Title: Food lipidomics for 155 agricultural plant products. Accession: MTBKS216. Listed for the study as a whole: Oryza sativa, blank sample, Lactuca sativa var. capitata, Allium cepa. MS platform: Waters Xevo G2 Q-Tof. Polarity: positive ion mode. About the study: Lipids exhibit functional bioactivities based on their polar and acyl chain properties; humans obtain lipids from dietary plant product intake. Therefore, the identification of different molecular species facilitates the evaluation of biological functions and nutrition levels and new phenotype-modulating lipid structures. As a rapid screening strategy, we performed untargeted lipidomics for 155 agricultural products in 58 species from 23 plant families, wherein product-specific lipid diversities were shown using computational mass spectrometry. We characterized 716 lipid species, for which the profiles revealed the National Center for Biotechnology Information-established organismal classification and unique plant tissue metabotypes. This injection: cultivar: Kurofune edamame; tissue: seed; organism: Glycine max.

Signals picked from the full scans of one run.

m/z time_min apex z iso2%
229.1402 13.71 1.1e3 - -
262.1643 13.71 7.1e2 - -
257.1362 13.71 6.8e2 - -
209.1209 13.71 6.6e2 - -
271.1547 13.71 6.4e2 - -
255.1579 13.72 1.1e3 - -
225.1472 13.72 7.4e2 - -
187.0978 13.72 5.4e2 - -
179.1018 13.72 1.0e3 - -
269.1373 13.72 9.1e2 - -
271.1836 13.72 6.9e2 - -
255.1106 13.72 6.2e2 - -
260.1448 13.73 1.2e3 - -
245.1395 13.73 8.0e2 - -
193.1225 13.73 1.2e3 - -
253.1430 13.73 1.0e3 - -
101.0592 13.74 6.5e2 - -
230.1393 13.74 6.4e2 - -
127.0781 13.74 6.4e2 - -
213.1119 13.74 1.4e3 - -
157.0861 13.74 1.3e3 - -
228.1964 13.74 1.1e3 - -
218.1388 13.74 6.2e2 - -
194.1213 13.74 5.7e2 - -
145.9845 13.74 1.1e3 - -
213.1474 13.74 8.0e2 - -
197.1196 13.74 7.9e2 - -
241.1422 13.74 7.8e2 - -
179.1102 13.74 6.5e2 - -
229.1055 13.74 5.9e2 - -
127.0736 13.75 9.9e2 - -
173.1164 13.75 7.9e2 - -
151.0940 13.75 5.8e2 - -
241.1091 13.75 5.6e2 - -
243.1229 13.75 9.2e2 - -
115.0756 13.76 7.7e2 - -
288.1775 13.76 7.4e2 1 -
155.1113 13.76 9.4e2 - -
170.1318 13.76 7.0e2 - -
211.1331 13.77 2.0e3 - -
